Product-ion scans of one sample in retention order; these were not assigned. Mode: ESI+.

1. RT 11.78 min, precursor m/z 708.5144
439.204 [11]
495.268 [58]
496.270 [19]
497.277 [4]
551.255 [3]
551.331 [85]
552.334 [39]
553.335 [6]
607.392 [100]
608.397 [46]
609.401 [8]
663.456 [90]
664.459 [45]
665.464 [8]
708.506 [3]

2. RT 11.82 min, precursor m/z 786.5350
122.099 [3]
123.090 [20]
124.086 [100]
125.083 [24]
127.086 [4]
184.071 [4]
495.268 [10]
496.276 [4]
551.329 [16]
552.334 [4]
607.396 [14]
608.396 [9]
663.454 [14]
664.456 [7]

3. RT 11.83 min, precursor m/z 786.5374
122.071 [3]
123.091 [13]
124.087 [100]
125.082 [24]
126.086 [2]
127.087 [3]
129.101 [2]
495.267 [8]
551.329 [8]
552.333 [2]
607.394 [10]
608.397 [4]
663.458 [7]
664.460 [4]

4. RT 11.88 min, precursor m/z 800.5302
164.009 [3]
184.076 [2]
309.279 [19]
310.283 [5]
385.276 [10]
563.460 [2]
659.536 [2]
661.559 [2]
755.506 [5]
756.501 [2]
757.507 [4]
797.179 [2]
797.508 [2]
798.545 [10]
800.524 [100]

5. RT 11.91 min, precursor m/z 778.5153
184.071 [1]
309.279 [17]
310.281 [4]
385.272 [5]
386.278 [2]
637.556 [2]
638.550 [1]
776.037 [1]
776.545 [3]
778.514 [100]

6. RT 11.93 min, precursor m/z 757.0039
309.279 [20]
310.280 [4]
571.471 [2]
589.486 [3]
590.487 [2]
695.469 [2]
754.027 [1]
754.536 [4]
755.457 [2]
755.496 [2]
757.002 [100]

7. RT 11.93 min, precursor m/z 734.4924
184.073 [44]
309.278 [15]
310.283 [5]
665.516 [8]
732.504 [4]
734.490 [100]

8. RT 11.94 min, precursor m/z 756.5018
146.980 [1]
184.069 [1]
265.253 [1]
309.278 [16]
310.284 [4]
549.492 [1]
571.452 [1]
589.486 [1]
695.469 [1]
696.477 [1]
753.148 [1]
754.022 [1]
754.532 [1]
756.502 [100]

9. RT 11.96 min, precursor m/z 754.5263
146.980 [11]
158.960 [4]
184.072 [5]
265.253 [4]
309.227 [6]
309.278 [100]
310.283 [16]
311.285 [4]
549.500 [6]
571.465 [5]
615.499 [35]
616.498 [13]
617.502 [6]
695.469 [9]
751.508 [6]
752.547 [4]
754.529 [11]

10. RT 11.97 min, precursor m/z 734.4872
149.130 [1]
184.073 [4]
265.252 [1]
309.280 [16]
310.280 [4]
615.498 [1]
699.460 [1]
734.488 [100]

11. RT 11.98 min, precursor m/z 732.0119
95.086 [3]
184.074 [26]
247.242 [3]
265.251 [5]
309.230 [3]
309.280 [100]
310.280 [24]
311.288 [4]
353.303 [2]
435.216 [2]
615.509 [3]
616.496 [2]
687.444 [3]
699.969 [3]
729.498 [3]
729.574 [5]
730.495 [3]
732.012 [4]

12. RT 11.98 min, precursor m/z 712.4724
309.277 [11]
310.290 [3]
641.520 [4]
642.523 [2]
686.805 [3]
687.137 [2]
710.484 [2]
712.476 [100]

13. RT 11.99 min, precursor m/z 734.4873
135.120 [1]
184.073 [6]
309.279 [15]
310.281 [4]
311.282 [1]
563.452 [1]
564.472 [1]
615.496 [1]
687.147 [1]
699.473 [1]
732.003 [1]
732.498 [1]
732.571 [1]
734.487 [100]

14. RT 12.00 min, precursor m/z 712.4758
95.087 [1]
265.256 [1]
309.279 [14]
310.280 [3]
608.399 [1]
641.516 [5]
642.514 [2]
643.514 [1]
664.461 [1]
686.794 [1]
687.137 [1]
687.472 [1]
709.999 [1]
712.474 [100]

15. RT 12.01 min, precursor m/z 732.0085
135.005 [10]
184.073 [49]
185.081 [9]
309.277 [100]
310.280 [18]
563.467 [22]
728.536 [9]
729.488 [7]
729.554 [14]

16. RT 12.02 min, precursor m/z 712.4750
265.254 [1]
309.279 [14]
310.285 [2]
311.289 [1]
641.512 [8]
642.517 [4]
643.528 [1]
712.474 [100]

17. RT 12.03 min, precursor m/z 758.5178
309.235 [2]
309.278 [23]
310.286 [4]
311.291 [2]
589.478 [18]
590.480 [4]
691.466 [2]
755.465 [2]
755.564 [2]
756.333 [2]
756.502 [36]
756.597 [2]
757.002 [35]
758.518 [100]

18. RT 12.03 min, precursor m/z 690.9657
309.277 [12]
310.284 [3]
687.140 [2]
687.468 [9]
687.812 [4]
688.144 [2]
688.494 [1]
690.963 [100]

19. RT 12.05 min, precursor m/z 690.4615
265.251 [1]
309.278 [10]
310.283 [4]
686.801 [2]
687.138 [5]
687.470 [5]
687.806 [2]
690.461 [100]

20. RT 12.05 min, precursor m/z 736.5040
135.119 [1]
184.071 [2]
265.250 [1]
309.278 [18]
310.283 [5]
311.289 [1]
393.209 [1]
615.499 [1]
616.500 [1]
733.559 [1]
734.487 [24]
734.989 [22]
736.504 [100]

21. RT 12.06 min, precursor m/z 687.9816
135.113 [4]
265.257 [3]
309.277 [100]
310.283 [22]
311.295 [3]
616.497 [25]
617.501 [6]
685.441 [27]
686.119 [6]
686.448 [13]

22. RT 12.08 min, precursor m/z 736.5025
184.070 [2]
265.252 [1]
309.279 [22]
310.283 [6]
311.292 [1]
393.214 [1]
615.497 [1]
667.519 [1]
734.020 [1]
734.487 [25]
734.990 [21]
736.503 [100]

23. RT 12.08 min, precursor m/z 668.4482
309.278 [8]
310.282 [2]
668.448 [100]

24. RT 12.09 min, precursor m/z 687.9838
309.278 [100]
310.281 [22]
615.497 [5]
616.498 [56]
617.500 [23]
618.511 [7]
685.441 [26]
686.117 [14]
686.443 [38]

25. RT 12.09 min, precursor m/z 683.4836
90.975 [2]
309.278 [8]
615.497 [100]
616.441 [3]
616.500 [38]
617.508 [11]
679.971 [16]
680.475 [12]
680.981 [4]

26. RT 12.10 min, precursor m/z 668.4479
309.279 [10]
310.281 [2]
311.295 [1]
666.781 [1]
668.448 [100]

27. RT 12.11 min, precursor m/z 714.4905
247.240 [1]
309.279 [20]
310.283 [4]
311.286 [1]
643.522 [1]
711.436 [1]
711.580 [1]
712.009 [1]
712.476 [17]
712.975 [14]
714.491 [100]

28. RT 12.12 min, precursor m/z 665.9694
265.251 [11]
309.279 [100]
310.281 [35]
311.282 [9]
663.490 [12]

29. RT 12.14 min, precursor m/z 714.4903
309.278 [18]
310.281 [5]
642.524 [2]
643.513 [7]
711.427 [2]
711.570 [3]
712.474 [19]
712.587 [2]
712.976 [18]
714.491 [100]

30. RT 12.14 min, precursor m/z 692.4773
109.102 [1]
121.099 [1]
309.278 [14]
310.280 [2]
538.599 [1]
690.463 [11]
690.962 [10]
692.478 [100]

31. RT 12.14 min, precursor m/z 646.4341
309.279 [4]
310.281 [1]
337.275 [1]
339.297 [1]
588.529 [1]
643.516 [2]
646.435 [100]

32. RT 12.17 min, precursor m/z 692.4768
247.239 [1]
265.256 [1]
309.278 [14]
310.283 [4]
538.590 [1]
690.460 [10]
690.963 [9]
692.476 [100]

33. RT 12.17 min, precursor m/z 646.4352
309.277 [7]
646.432 [100]

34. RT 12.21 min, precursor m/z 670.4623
135.114 [1]
265.250 [1]
309.278 [13]
310.283 [3]
311.284 [1]
393.214 [1]
667.398 [1]
667.447 [1]
667.546 [3]
667.788 [1]
668.444 [9]
668.543 [2]
668.949 [5]
670.463 [100]

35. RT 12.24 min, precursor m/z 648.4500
265.255 [1]
309.280 [3]
310.282 [2]
646.430 [4]
646.934 [1]
648.451 [100]

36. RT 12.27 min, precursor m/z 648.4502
309.278 [4]
646.441 [4]
646.939 [2]
648.450 [100]

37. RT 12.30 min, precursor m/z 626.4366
309.278 [2]
623.036 [8]
623.374 [4]
623.532 [3]
624.040 [3]
624.421 [4]
626.438 [100]

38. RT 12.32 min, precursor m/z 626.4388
623.039 [11]
623.382 [7]
623.415 [7]
623.523 [20]
624.025 [4]
624.527 [4]
626.436 [100]

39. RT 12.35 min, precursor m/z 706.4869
184.072 [16]
690.134 [6]
703.545 [18]
704.512 [18]
706.483 [100]

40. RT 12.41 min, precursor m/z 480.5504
270.313 [2]
478.507 [2]
478.537 [3]
480.551 [100]

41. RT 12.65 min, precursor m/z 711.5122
309.278 [5]
643.527 [100]
644.419 [4]
644.530 [47]
645.531 [11]
646.532 [3]

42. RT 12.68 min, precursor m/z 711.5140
90.975 [3]
327.229 [3]
643.457 [6]
643.528 [100]
644.531 [41]
645.530 [8]
709.541 [2]

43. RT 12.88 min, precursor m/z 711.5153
643.528 [100]
644.530 [39]
645.539 [12]
711.516 [16]

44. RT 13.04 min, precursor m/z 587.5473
587.443 [3]
587.549 [100]

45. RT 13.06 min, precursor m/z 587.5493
135.003 [1]
587.548 [100]

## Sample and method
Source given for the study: food metagenome
Instrument: maXis
Method: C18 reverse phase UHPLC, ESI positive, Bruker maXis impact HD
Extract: ethanol-water (19:1)
Setting: solid material, frozen
Material: Pork_bacon_NS_as_to_fresh_smoked_or_cured_cooked
Title: GFOP - Food - Beverage - Data set 1
Keywords: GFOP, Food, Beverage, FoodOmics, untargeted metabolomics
